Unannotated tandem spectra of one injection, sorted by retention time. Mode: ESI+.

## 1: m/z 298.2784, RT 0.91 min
257.2470 ... 100%; 275.2536 ... 48%; 258.2481 ... 27%; 239.2381 ... 21%; 109.1001 ... 12%; 95.0869 ... 8%;
137.1298 ... 8%; 121.1017 ... 8%; 139.0755 ... 8%; 259.2526 ... 7%

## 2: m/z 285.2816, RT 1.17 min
285.2792 ... 100%; 117.0896 ... 12%; 139.1110 ... 8%; 111.1173 ... 8%; 177.1666 ... 8%; 97.1009 ... 8%;
215.2022 ... 8%; 109.1026 ... 7%; 125.1320 ... 7%; 247.2265 ... 7%

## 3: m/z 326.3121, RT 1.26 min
285.2802 ... 100%; 267.2683 ... 41%; 286.2803 ... 21%; 247.2376 ... 17%; 303.2906 ... 14%; 215.1984 ... 12%;
304.2969 ... 11%; 123.1183 ... 10%; 201.1870 ... 9%; 287.2854 ... 8%

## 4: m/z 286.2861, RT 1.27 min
286.2823 ... 100%; 247.2384 ... 51%; 159.1351 ... 44%; 111.0801 ... 43%; 103.0761 ... 42%; 149.1336 ... 40%;
177.1617 ... 40%; 265.2620 ... 39%; 131.1019 ... 38%; 243.2266 ... 35%

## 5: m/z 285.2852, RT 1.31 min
123.1157 ... 100%; 117.0889 ... 97%; 103.0741 ... 78%; 109.1017 ... 71%; 95.0842 ... 69%; 139.1104 ... 68%;
101.0581 ... 64%; 149.1322 ... 64%; 243.2283 ... 59%; 167.1425 ... 58%

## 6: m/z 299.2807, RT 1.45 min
257.2469 ... 100%; 275.2571 ... 35%; 239.2383 ... 35%; 258.2531 ... 21%; 109.1026 ... 13%; 96.0890 ... 11%;
219.2170 ... 8%; 276.2642 ... 8%; 189.0397 ... 8%; 97.0988 ... 8%

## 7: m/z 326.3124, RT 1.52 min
285.2786 ... 100%; 267.2655 ... 16%; 303.2879 ... 15%; 286.2843 ... 11%; 201.1859 ... 10%; 304.2910 ... 10%;
165.1615 ... 8%; 287.2792 ... 6%; 265.2489 ... 6%; 124.0799 ... 6%

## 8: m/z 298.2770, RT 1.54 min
257.2456 ... 100%; 275.2575 ... 26%; 258.2499 ... 23%; 239.2382 ... 19%; 109.1006 ... 11%; 125.0971 ... 10%;
163.1436 ... 7%; 129.0723 ... 7%; 96.0886 ... 6%; 157.1564 ... 6%

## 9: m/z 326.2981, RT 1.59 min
285.2798 ... 100%; 267.2682 ... 22%; 303.2852 ... 18%; 286.2817 ... 14%; 268.2754 ... 13%; 123.1197 ... 11%;
304.2848 ... 9%; 201.1776 ... 8%; 109.1054 ... 7%; 102.8633 ... 7%

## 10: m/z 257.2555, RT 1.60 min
117.0917 ... 100%; 125.0991 ... 80%; 103.0736 ... 76%; 213.9336 ... 76%; 145.1220 ... 74%; 139.1142 ... 69%;
159.1364 ... 63%; 131.1083 ... 50%; 187.1694 ... 48%; 164.0852 ... 46%

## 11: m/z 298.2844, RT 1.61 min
257.2470 ... 100%; 275.2556 ... 31%; 239.2370 ... 22%; 258.2521 ... 21%; 109.1031 ... 15%; 276.2616 ... 13%;
240.2378 ... 9%; 141.1653 ... 8%; 289.2704 ... 8%; 131.0905 ... 7%

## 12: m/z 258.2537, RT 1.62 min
103.0753 ... 100%; 125.0965 ... 91%; 149.1320 ... 71%; 123.1163 ... 64%; 159.1340 ... 57%; 129.0949 ... 55%;
104.0821 ... 52%; 115.0744 ... 52%; 163.1459 ... 48%; 219.2122 ... 48%

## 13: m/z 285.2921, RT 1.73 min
125.0958 ... 100%; 103.0758 ... 95%; 244.2304 ... 76%; 109.0660 ... 71%; 195.1766 ... 71%; 107.0848 ... 62%;
131.1086 ... 60%; 121.0971 ... 57%; 145.1223 ... 57%; 177.1552 ... 55%

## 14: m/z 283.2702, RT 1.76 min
266.2560 ... 100%; 265.2511 ... 95%; 225.2127 ... 86%; 267.1357 ... 86%; 254.0847 ... 68%; 185.1501 ... 59%;
105.0343 ... 57%; 261.2421 ... 57%; 281.1360 ... 57%; 215.2001 ... 55%

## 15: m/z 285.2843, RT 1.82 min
135.1156 ... 100%; 149.1363 ... 98%; 126.1036 ... 75%; 229.2067 ... 70%; 201.1866 ... 69%; 283.1515 ... 69%;
247.2375 ... 67%; 109.1055 ... 66%; 103.0745 ... 64%; 159.1410 ... 57%

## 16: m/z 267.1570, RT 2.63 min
267.1564 ... 100%; 249.1120 ... 24%; 265.1440 ... 14%; 187.0709 ... 8%; 181.0861 ... 7%; 115.0526 ... 7%;
207.0988 ... 7%; 120.0805 ... 7%; 250.1163 ... 5%; 159.0786 ... 5%

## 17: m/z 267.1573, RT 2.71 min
267.1564 ... 100%; 265.1411 ... 13%; 249.1084 ... 9%; 121.1012 ... 8%; 95.0843 ... 7%; 207.0997 ... 5%;
205.1172 ... 5%; 209.1150 ... 5%; 265.1115 ... 4%; 121.0711 ... 4%

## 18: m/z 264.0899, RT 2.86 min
218.0782 ... 100%; 189.1104 ... 84%; 120.0799 ... 79%; 125.0971 ... 69%; 209.1485 ... 69%; 235.0704 ... 55%;
227.1616 ... 53%; 229.0540 ... 43%; 121.0339 ... 41%; 146.0302 ... 41%

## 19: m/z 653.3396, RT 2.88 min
653.3333 ... 100%; 337.0977 ... 10%; 633.3547 ... 9%; 428.1645 ... 8%; 267.1500 ... 8%; 338.0987 ... 8%;
625.9889 ... 8%; 455.1190 ... 7%; 520.7463 ... 7%; 463.1834 ... 7%

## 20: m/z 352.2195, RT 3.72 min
352.2184 ... 100%; 350.2118 ... 70%; 266.1208 ... 29%; 205.1187 ... 25%; 245.1359 ... 25%; 329.2231 ... 25%;
266.0365 ... 24%; 315.0891 ... 24%; 267.1629 ... 23%; 336.1711 ... 22%

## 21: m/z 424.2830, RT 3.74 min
424.2823 ... 100%; 110.0711 ... 17%; 378.2768 ... 14%; 351.2123 ... 9%; 351.2384 ... 9%; 95.0845 ... 7%;
421.2363 ... 7%; 155.1011 ... 6%; 196.1221 ... 6%; 369.1526 ... 6%

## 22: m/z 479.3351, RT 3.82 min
251.1613 ... 100%; 252.1685 ... 15%; 249.1445 ... 9%; 477.2515 ... 9%; 250.1417 ... 9%; 133.0439 ... 8%;
292.2136 ... 8%; 335.0893 ... 7%; 177.0950 ... 7%; 241.1677 ... 7%

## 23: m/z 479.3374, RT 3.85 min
251.1612 ... 100%; 252.1644 ... 20%; 253.1686 ... 9%; 294.1985 ... 6%; 352.0921 ... 6%; 110.0711 ... 6%;
277.1466 ... 6%; 356.1177 ... 5%; 305.1149 ... 5%; 321.1565 ... 5%

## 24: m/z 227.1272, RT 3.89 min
227.1261 ... 100%; 119.0863 ... 16%; 207.1354 ... 11%; 204.9643 ... 8%; 96.9597 ... 8%; 169.1250 ... 8%;
181.9500 ... 8%; 225.1111 ... 8%; 128.9516 ... 7%; 151.0383 ... 7%

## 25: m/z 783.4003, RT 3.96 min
783.3953 ... 100%; 203.0533 ... 28%; 457.2815 ... 21%; 621.3512 ... 20%; 365.1078 ... 19%; 622.3426 ... 16%;
459.2903 ... 14%; 582.3660 ... 11%; 185.0403 ... 9%; 569.6829 ... 9%

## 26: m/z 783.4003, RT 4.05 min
783.4019 ... 100%; 621.3427 ... 42%; 622.3515 ... 19%; 457.2769 ... 14%; 501.3027 ... 12%; 482.5381 ... 11%;
441.9736 ... 11%; 629.3113 ... 11%; 224.0655 ... 10%; 623.3607 ... 9%

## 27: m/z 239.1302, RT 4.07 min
163.0758 ... 100%; 105.0336 ... 66%; 164.0798 ... 14%; 117.0927 ... 11%; 123.0463 ... 10%; 106.0384 ... 8%;
226.9466 ... 6%; 150.0627 ... 5%; 151.1509 ... 5%; 163.0046 ... 5%

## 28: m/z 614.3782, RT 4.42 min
255.2318 ... 100%; 163.0597 ... 27%; 273.2431 ... 22%; 256.2343 ... 18%; 237.2197 ... 12%; 145.0477 ... 7%;
219.2079 ... 7%; 274.2434 ... 7%; 127.0410 ... 5%; 257.2370 ... 5%

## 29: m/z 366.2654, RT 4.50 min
366.2635 ... 100%; 348.2549 ... 79%; 349.2564 ... 31%; 158.0748 ... 16%; 102.0523 ... 12%; 272.1678 ... 10%;
276.2106 ... 10%; 103.0530 ... 10%; 237.1063 ... 10%; 341.1763 ... 10%

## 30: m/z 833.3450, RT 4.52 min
833.3428 ... 100%; 457.2761 ... 20%; 315.0697 ... 12%; 689.3373 ... 11%; 830.3919 ... 11%; 619.3409 ... 10%;
690.3301 ... 8%; 539.1329 ... 7%; 436.1219 ... 7%; 417.1051 ... 7%

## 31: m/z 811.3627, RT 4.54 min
233.0299 ... 100%; 359.0605 ... 56%; 377.0713 ... 48%; 539.1200 ... 46%; 127.0392 ... 38%; 243.0524 ... 31%;
521.1201 ... 17%; 503.1098 ... 17%; 360.0672 ... 16%; 255.2328 ... 15%

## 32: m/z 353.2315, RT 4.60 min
353.2301 ... 100%; 110.0718 ... 24%; 167.1049 ... 14%; 156.0756 ... 13%; 335.2116 ... 12%; 282.1267 ... 11%;
211.9978 ... 10%; 161.1315 ... 9%; 312.2474 ... 9%; 351.2110 ... 9%

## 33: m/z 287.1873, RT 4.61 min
272.2551 ... 100%; 285.2839 ... 74%; 254.2473 ... 73%; 240.2349 ... 64%; 106.0863 ... 49%; 190.1239 ... 33%;
249.1804 ... 33%; 226.2581 ... 31%; 203.1048 ... 30%; 111.0829 ... 29%

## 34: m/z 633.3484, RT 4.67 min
633.3523 ... 100%; 337.0974 ... 10%; 200.7936 ... 9%; 316.2784 ... 9%; 471.2738 ... 8%; 191.0762 ... 8%;
270.2701 ... 8%; 500.3162 ... 8%; 435.2342 ... 7%; 159.1188 ... 7%

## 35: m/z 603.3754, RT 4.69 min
313.1811 ... 100%; 316.2842 ... 47%; 314.1838 ... 21%; 280.2647 ... 17%; 298.2760 ... 15%; 317.2908 ... 14%;
281.2639 ... 8%; 315.1711 ... 7%; 299.0952 ... 7%; 299.2631 ... 6%

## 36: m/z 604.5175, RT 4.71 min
316.2845 ... 100%; 280.2618 ... 27%; 317.2877 ... 21%; 298.2755 ... 17%; 94.0648 ... 9%; 273.1928 ... 9%;
278.2452 ... 9%; 299.2753 ... 9%; 281.2664 ... 8%; 318.3018 ... 8%

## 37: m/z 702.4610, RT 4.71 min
316.2838 ... 100%; 317.2880 ... 34%; 280.2653 ... 25%; 298.2720 ... 18%; 281.2642 ... 9%; 250.2467 ... 8%;
334.2986 ... 7%; 251.2594 ... 7%; 318.2824 ... 6%; 409.1632 ... 6%

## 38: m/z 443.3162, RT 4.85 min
233.1514 ... 100%; 234.1513 ... 21%; 424.3541 ... 15%; 320.2879 ... 13%; 307.1568 ... 11%; 338.3083 ... 11%;
423.3592 ... 10%; 303.1559 ... 9%; 199.1294 ... 8%; 307.1255 ... 8%

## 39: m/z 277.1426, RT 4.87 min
277.1413 ... 100%; 257.2486 ... 25%; 121.1017 ... 12%; 133.0164 ... 12%; 109.0634 ... 10%; 173.1355 ... 10%;
125.0586 ... 9%; 149.0222 ... 9%; 189.0945 ... 9%; 118.0753 ... 8%

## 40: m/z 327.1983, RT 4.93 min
327.1958 ... 100%; 285.2788 ... 26%; 286.2831 ... 13%; 111.1164 ... 13%; 133.0874 ... 9%; 98.0020 ... 9%;
128.9819 ... 9%; 157.1113 ... 9%; 109.1011 ... 9%; 137.1315 ... 8%

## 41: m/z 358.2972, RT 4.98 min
358.2943 ... 100%; 299.2210 ... 20%; 300.2268 ... 12%; 163.0734 ... 8%; 356.2524 ... 8%; 207.1023 ... 6%;
226.2210 ... 5%; 239.1279 ... 5%; 297.2616 ... 5%; 115.0871 ... 5%

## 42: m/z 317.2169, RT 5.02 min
299.2041 ... 100%; 300.2070 ... 20%; 281.2010 ... 15%; 217.2005 ... 11%; 149.0597 ... 9%; 106.0494 ... 8%;
173.1329 ... 8%; 301.2073 ... 7%; 103.0570 ... 7%; 91.0522 ... 7%

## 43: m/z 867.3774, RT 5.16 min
453.1664 ... 100%; 454.1682 ... 23%; 455.1718 ... 20%; 268.2599 ... 11%; 456.1708 ... 6%; 451.2629 ... 5%;
451.3161 ... 5%; 393.3056 ... 5%; 597.3339 ... 4%; 277.9778 ... 3%

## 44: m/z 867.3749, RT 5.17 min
453.1680 ... 100%; 454.1698 ... 31%; 455.1640 ... 16%; 437.1952 ... 8%; 393.3006 ... 6%; 268.2627 ... 6%;
291.2630 ... 6%; 438.2032 ... 5%; 373.4472 ... 5%; 415.2173 ... 5%

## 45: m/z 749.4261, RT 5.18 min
437.1933 ... 100%; 438.1976 ... 37%; 439.1931 ... 12%; 268.2608 ... 5%; 129.0678 ... 4%; 303.1227 ... 4%;
335.2351 ... 4%; 660.8745 ... 4%; 135.0789 ... 3%; 427.2149 ... 3%

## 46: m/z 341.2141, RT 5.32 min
341.2147 ... 100%; 339.1999 ... 11%; 189.1219 ... 10%; 147.1157 ... 10%; 191.1368 ... 10%; 192.1001 ... 10%;
177.1599 ... 9%; 187.1095 ... 9%; 170.0364 ... 9%; 121.1083 ... 8%

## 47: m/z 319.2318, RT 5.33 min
301.2196 ... 100%; 302.2217 ... 26%; 317.3226 ... 14%; 303.2181 ... 8%; 123.1162 ... 5%; 273.2224 ... 5%;
274.2289 ... 3%; 283.2073 ... 3%; 121.0951 ... 3%; 299.3013 ... 3%

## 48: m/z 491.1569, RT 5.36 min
334.0953 ... 100%; 149.0601 ... 17%; 475.1052 ... 16%; 335.0989 ... 12%; 371.0862 ... 9%; 105.0331 ... 9%;
267.0533 ... 6%; 160.9897 ... 4%; 336.0968 ... 4%; 249.0441 ... 4%

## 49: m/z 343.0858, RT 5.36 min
105.0331 ... 100%; 343.0837 ... 56%; 149.0606 ... 36%; 325.1958 ... 21%; 267.0128 ... 17%; 341.0769 ... 16%;
283.0206 ... 14%; 285.0206 ... 14%; 194.9774 ... 14%; 212.9828 ... 12%

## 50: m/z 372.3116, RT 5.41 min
372.3096 ... 100%; 313.2352 ... 10%; 314.2448 ... 5%; 149.0582 ... 4%; 311.2119 ... 4%; 105.0342 ... 4%;
268.2630 ... 4%; 370.2625 ... 4%; 331.2136 ... 3%; 173.1315 ... 3%

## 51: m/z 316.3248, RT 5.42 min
316.3209 ... 100%; 149.0598 ... 30%; 105.0356 ... 8%; 240.1129 ... 4%; 161.0962 ... 4%; 167.1040 ... 4%;
170.1245 ... 4%; 245.2293 ... 4%; 301.2065 ... 4%; 172.0202 ... 3%

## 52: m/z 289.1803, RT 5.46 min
289.1765 ... 100%; 269.2110 ... 24%; 105.0709 ... 9%; 217.1951 ... 9%; 135.0810 ... 7%; 235.2033 ... 7%;
287.2085 ... 7%; 245.1264 ... 6%; 275.1540 ... 6%; 109.0679 ... 6%

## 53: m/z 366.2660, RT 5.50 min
366.2631 ... 100%; 348.2526 ... 33%; 144.1004 ... 12%; 349.2561 ... 11%; 121.0994 ... 8%; 293.2102 ... 8%;
135.1158 ... 8%; 207.1006 ... 7%; 158.0807 ... 7%; 147.1176 ... 6%

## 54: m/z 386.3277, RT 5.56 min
386.3266 ... 100%; 359.1398 ... 12%; 322.3118 ... 11%; 327.2534 ... 11%; 257.1138 ... 8%; 343.1789 ... 8%;
355.1990 ... 7%; 369.2785 ... 7%; 272.1745 ... 6%; 341.1347 ... 6%

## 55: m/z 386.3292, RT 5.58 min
386.3260 ... 100%; 341.1302 ... 14%; 322.3119 ... 13%; 327.2498 ... 11%; 241.9835 ... 10%; 176.9945 ... 9%;
236.0574 ... 8%; 254.2387 ... 8%; 309.1796 ... 8%; 132.0459 ... 8%

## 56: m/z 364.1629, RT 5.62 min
362.2368 ... 100%; 121.0666 ... 68%; 155.1092 ... 60%; 135.0787 ... 53%; 272.9620 ... 49%; 127.1101 ... 47%;
146.9854 ... 47%; 322.2973 ... 47%; 235.2058 ... 45%; 107.0446 ... 43%

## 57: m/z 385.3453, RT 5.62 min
385.3415 ... 100%; 322.3077 ... 26%; 130.0847 ... 13%; 147.1134 ... 9%; 339.3297 ... 7%; 323.3142 ... 6%;
357.7137 ... 6%; 297.1313 ... 6%; 131.0539 ... 5%; 281.2357 ... 5%

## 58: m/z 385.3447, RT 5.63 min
385.3413 ... 100%; 322.3102 ... 20%; 130.0869 ... 6%; 147.1110 ... 6%; 239.0910 ... 5%; 195.1069 ... 5%;
113.9764 ... 4%; 271.1584 ... 4%; 143.0541 ... 3%; 158.0048 ... 3%

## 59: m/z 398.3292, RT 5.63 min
398.3263 ... 100%; 339.2521 ... 14%; 157.0441 ... 10%; 301.1960 ... 9%; 119.0853 ... 9%; 145.0490 ... 9%;
312.1559 ... 9%; 109.0665 ... 8%; 254.2524 ... 8%; 361.2003 ... 8%

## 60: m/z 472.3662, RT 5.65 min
472.3610 ... 100%; 236.1477 ... 18%; 456.3465 ... 8%; 221.1525 ... 7%; 195.0821 ... 7%; 251.1301 ... 6%;
162.1123 ... 6%; 279.1858 ... 6%; 158.1449 ... 6%; 225.1768 ... 6%

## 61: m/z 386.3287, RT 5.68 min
386.3259 ... 100%; 361.2206 ... 12%; 262.1367 ... 9%; 326.2787 ... 9%; 317.1711 ... 9%; 260.1352 ... 8%;
121.0973 ... 7%; 159.0710 ... 7%; 184.0220 ... 7%; 236.1001 ... 7%

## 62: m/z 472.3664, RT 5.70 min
472.3616 ... 100%; 236.1464 ... 24%; 454.3437 ... 16%; 172.1185 ... 12%; 435.1286 ... 10%; 155.1440 ... 9%;
267.2019 ... 9%; 455.3463 ... 9%; 341.2021 ... 8%; 130.0771 ... 8%

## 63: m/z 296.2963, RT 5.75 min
296.2935 ... 100%; 257.2495 ... 12%; 275.2538 ... 8%; 294.2059 ... 8%; 115.0573 ... 7%; 255.2344 ... 6%;
273.1306 ... 6%; 177.0553 ... 4%; 111.1139 ... 4%; 179.1498 ... 4%

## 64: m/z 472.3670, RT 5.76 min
472.3642 ... 100%; 236.1501 ... 22%; 161.1290 ... 8%; 469.2857 ... 6%; 469.3718 ... 6%; 277.1496 ... 5%;
118.0666 ... 5%; 179.0876 ... 5%; 144.0977 ... 5%; 425.3013 ... 5%

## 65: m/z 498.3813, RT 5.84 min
498.3781 ... 100%; 496.3423 ... 11%; 236.1484 ... 10%; 480.3683 ... 7%; 124.9986 ... 6%; 184.0731 ... 6%;
481.3788 ... 5%; 283.2659 ... 5%; 338.1898 ... 5%; 142.9947 ... 4%

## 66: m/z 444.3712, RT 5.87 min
444.3677 ... 100%; 144.1048 ... 8%; 327.1972 ... 7%; 132.1145 ... 5%; 131.0881 ... 5%; 265.0451 ... 4%;
372.1380 ... 4%; 113.9786 ... 4%; 368.2934 ... 4%; 386.1670 ... 4%

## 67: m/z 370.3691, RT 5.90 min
370.3688 ... 100%; 368.1531 ... 11%; 269.2663 ... 10%; 321.7124 ... 8%; 167.0655 ... 8%; 109.1012 ... 7%;
159.1039 ... 7%; 220.1365 ... 7%; 107.0797 ... 7%; 147.1205 ... 7%

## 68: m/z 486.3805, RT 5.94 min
486.3776 ... 100%; 236.1477 ... 46%; 468.3701 ... 11%; 203.1049 ... 8%; 207.1511 ... 7%; 218.9465 ... 7%;
343.1992 ... 7%; 143.1066 ... 7%; 178.1364 ... 7%; 209.1524 ... 7%

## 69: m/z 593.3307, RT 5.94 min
593.3267 ... 100%; 227.1652 ... 20%; 301.1687 ... 18%; 319.2263 ... 17%; 311.1855 ... 15%; 403.2069 ... 14%;
591.3845 ... 13%; 275.1200 ... 11%; 277.1460 ... 11%; 591.3058 ... 11%

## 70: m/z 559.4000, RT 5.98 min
291.1944 ... 100%; 292.1965 ... 22%; 293.2092 ... 18%; 294.2108 ... 5%; 523.3629 ... 3%; 133.1051 ... 3%;
257.1520 ... 3%; 143.1048 ... 3%; 286.2291 ... 3%; 111.1228 ... 3%

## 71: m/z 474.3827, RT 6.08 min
191.1075 ... 100%; 135.0818 ... 38%; 309.2076 ... 35%; 474.3782 ... 25%; 236.1476 ... 20%; 192.1114 ... 17%;
323.1676 ... 17%; 173.0984 ... 11%; 235.1286 ... 11%; 305.1531 ... 10%

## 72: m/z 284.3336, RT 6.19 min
284.3316 ... 100%; 249.2198 ... 13%; 237.2229 ... 12%; 111.1163 ... 11%; 133.1041 ... 10%; 179.1433 ... 10%;
137.1319 ... 9%; 231.2090 ... 9%; 267.2285 ... 8%; 114.9570 ... 8%

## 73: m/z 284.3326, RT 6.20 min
284.3298 ... 100%; 267.2307 ... 14%; 237.2182 ... 11%; 249.2261 ... 7%; 123.1174 ... 6%; 109.1004 ... 5%;
197.1505 ... 5%; 111.1193 ... 5%; 177.1618 ... 5%; 151.1496 ... 5%

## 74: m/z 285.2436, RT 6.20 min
267.2349 ... 100%; 231.2064 ... 86%; 179.1478 ... 82%; 165.1291 ... 76%; 239.2341 ... 75%; 193.1532 ... 73%;
97.1012 ... 69%; 125.1327 ... 69%; 220.2177 ... 69%; 237.2247 ... 69%

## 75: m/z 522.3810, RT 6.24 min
522.3752 ... 100%; 275.1531 ... 26%; 435.3065 ... 16%; 257.1432 ... 16%; 457.3147 ... 14%; 143.1069 ... 12%;
439.3131 ... 11%; 329.2497 ... 9%; 239.1301 ... 8%; 419.3083 ... 8%

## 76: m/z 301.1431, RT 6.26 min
301.1401 ... 100%; 281.0510 ... 17%; 299.0639 ... 14%; 267.2329 ... 12%; 170.1236 ... 11%; 285.2370 ... 10%;
109.0991 ... 10%; 249.2136 ... 9%; 169.1250 ... 7%; 258.2546 ... 7%

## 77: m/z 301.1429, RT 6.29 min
301.1411 ... 100%; 299.0638 ... 30%; 258.2495 ... 22%; 281.0481 ... 13%; 285.2374 ... 12%; 137.1326 ... 11%;
266.9986 ... 9%; 265.2513 ... 8%; 249.2181 ... 8%; 263.2258 ... 7%

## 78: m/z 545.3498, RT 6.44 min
545.3452 ... 100%; 343.2241 ... 41%; 529.3751 ... 23%; 543.3248 ... 21%; 530.3711 ... 10%; 385.2308 ... 9%;
414.2691 ... 9%; 403.2306 ... 9%; 430.2691 ... 9%; 289.1639 ... 8%

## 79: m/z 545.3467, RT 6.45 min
545.3445 ... 100%; 343.2237 ... 47%; 529.3755 ... 44%; 543.3332 ... 33%; 357.2383 ... 27%; 319.1873 ... 18%;
344.2154 ... 15%; 331.2246 ... 15%; 530.3790 ... 14%; 543.3921 ... 14%

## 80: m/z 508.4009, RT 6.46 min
429.3148 ... 100%; 143.1083 ... 23%; 430.3264 ... 23%; 125.0941 ... 15%; 506.3069 ... 14%; 223.1675 ... 13%;
408.3337 ... 13%; 187.1475 ... 13%; 275.2136 ... 12%; 105.0676 ... 11%

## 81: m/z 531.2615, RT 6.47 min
531.2566 ... 100%; 529.3477 ... 27%; 142.9375 ... 7%; 471.3103 ... 6%; 301.1724 ... 5%; 445.2991 ... 5%;
414.2644 ... 5%; 370.2495 ... 4%; 305.1772 ... 3%; 387.2508 ... 3%

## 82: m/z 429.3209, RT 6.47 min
429.3194 ... 100%; 297.1824 ... 19%; 369.3063 ... 18%; 324.3253 ... 11%; 144.0738 ... 7%; 183.1099 ... 6%;
311.2996 ... 6%; 371.3061 ... 6%; 391.3492 ... 6%; 273.1757 ... 6%

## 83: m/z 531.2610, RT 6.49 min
531.2570 ... 100%; 529.3486 ... 16%; 413.2536 ... 3%; 471.3044 ... 3%; 427.2973 ... 2%; 370.2455 ... 2%;
142.9389 ... 2%; 452.3976 ... 2%; 472.3064 ... 2%; 411.3040 ... 2%

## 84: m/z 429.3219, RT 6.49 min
429.3195 ... 100%; 369.2988 ... 13%; 370.3029 ... 7%; 233.1203 ... 7%; 197.1937 ... 5%; 324.3325 ... 5%;
396.3086 ... 5%; 298.1802 ... 5%; 297.1825 ... 4%; 215.2038 ... 4%

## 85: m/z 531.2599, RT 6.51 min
531.2558 ... 100%; 529.3480 ... 33%; 283.1567 ... 10%; 247.1304 ... 8%; 301.1690 ... 8%; 427.3064 ... 7%;
265.1458 ... 7%; 142.9380 ... 7%; 471.3005 ... 6%; 491.3415 ... 6%

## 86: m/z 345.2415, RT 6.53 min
345.2391 ... 100%; 343.2216 ... 30%; 163.0747 ... 14%; 329.2158 ... 9%; 301.2225 ... 9%; 303.1904 ... 7%;
149.1021 ... 6%; 169.1613 ... 6%; 312.2545 ... 6%; 118.0623 ... 6%

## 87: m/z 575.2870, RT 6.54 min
575.2834 ... 100%; 455.3354 ... 4%; 142.9388 ... 3%; 572.3875 ... 3%; 280.1097 ... 3%; 494.3031 ... 2%;
471.3303 ... 2%; 363.2464 ... 2%; 573.3914 ... 2%; 456.3364 ... 2%

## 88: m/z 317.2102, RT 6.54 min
317.2068 ... 100%; 299.2600 ... 44%; 234.2321 ... 21%; 281.2461 ... 21%; 95.0857 ... 19%; 253.2514 ... 15%;
280.2276 ... 15%; 263.2303 ... 14%; 282.2516 ... 12%; 277.0903 ... 12%

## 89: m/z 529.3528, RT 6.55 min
529.3477 ... 100%; 451.3654 ... 53%; 527.3336 ... 24%; 247.1279 ... 23%; 283.1722 ... 15%; 301.1808 ... 15%;
369.2430 ... 14%; 371.2562 ... 10%; 177.1148 ... 10%; 343.2225 ... 10%

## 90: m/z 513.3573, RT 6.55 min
513.3560 ... 100%; 398.2771 ... 11%; 511.3401 ... 10%; 139.0768 ... 8%; 397.2748 ... 8%; 506.3604 ... 7%;
395.2727 ... 6%; 495.3377 ... 6%; 346.1904 ... 5%; 505.9000 ... 5%

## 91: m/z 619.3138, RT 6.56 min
619.3105 ... 100%; 499.3586 ... 18%; 321.2385 ... 7%; 142.9369 ... 7%; 319.2244 ... 6%; 515.3738 ... 6%;
322.2424 ... 5%; 195.0613 ... 4%; 237.0726 ... 4%; 239.0856 ... 4%

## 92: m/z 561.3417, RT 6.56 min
561.3366 ... 100%; 343.2241 ... 50%; 329.2074 ... 18%; 325.2140 ... 12%; 342.2191 ... 12%; 357.2411 ... 11%;
193.0780 ... 10%; 363.2211 ... 10%; 512.2831 ... 9%; 559.3058 ... 9%

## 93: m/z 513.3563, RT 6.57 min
513.3540 ... 100%; 511.3281 ... 26%; 397.2703 ... 13%; 508.3398 ... 13%; 397.2795 ... 11%; 495.3957 ... 9%;
505.8684 ... 9%; 105.0689 ... 9%; 163.0789 ... 8%; 164.1004 ... 8%

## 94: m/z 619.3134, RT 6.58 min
619.3093 ... 100%; 499.3592 ... 11%; 142.9390 ... 7%; 500.3656 ... 6%; 239.0883 ... 5%; 335.2222 ... 3%;
293.2067 ... 3%; 101.0585 ... 3%; 539.4063 ... 3%; 537.3575 ... 3%

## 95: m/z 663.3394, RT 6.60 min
663.3341 ... 100%; 543.3865 ... 20%; 544.3895 ... 7%; 561.4050 ... 6%; 562.3979 ... 6%; 563.4038 ... 5%;
287.1486 ... 4%; 363.2495 ... 3%; 583.4338 ... 3%; 142.9392 ... 3%

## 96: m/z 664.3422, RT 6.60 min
664.3378 ... 100%; 543.3891 ... 70%; 544.3842 ... 25%; 195.0641 ... 22%; 265.0990 ... 19%; 239.0892 ... 19%;
562.3953 ... 18%; 142.9383 ... 18%; 319.2199 ... 18%; 539.3585 ... 18%

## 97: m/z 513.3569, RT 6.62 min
513.3549 ... 100%; 495.3872 ... 47%; 177.1117 ... 19%; 511.3362 ... 16%; 133.0870 ... 12%; 265.1646 ... 9%;
319.1924 ... 8%; 406.2593 ... 8%; 327.1967 ... 7%; 496.3905 ... 7%

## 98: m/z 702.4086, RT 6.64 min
605.4203 ... 100%; 606.4283 ... 63%; 607.4359 ... 20%; 685.5125 ... 11%; 699.3661 ... 9%; 251.0775 ... 8%;
621.4095 ... 8%; 686.5096 ... 8%; 354.1938 ... 7%; 587.4077 ... 7%

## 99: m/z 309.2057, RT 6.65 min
309.2032 ... 100%; 221.1499 ... 8%; 307.2203 ... 7%; 291.2314 ... 7%; 111.1171 ... 5%; 301.1647 ... 4%;
133.0858 ... 4%; 249.2774 ... 4%; 181.0188 ... 4%; 223.1702 ... 4%

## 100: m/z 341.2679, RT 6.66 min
341.2655 ... 100%; 163.0739 ... 11%; 339.2587 ... 11%; 207.1422 ... 6%; 318.2019 ... 6%; 220.2040 ... 5%;
179.0208 ... 5%; 98.1063 ... 5%; 151.1432 ... 4%; 179.9504 ... 4%

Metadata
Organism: Homo sapiens
Instrument: maXis
Sample: material: skin swab
Title: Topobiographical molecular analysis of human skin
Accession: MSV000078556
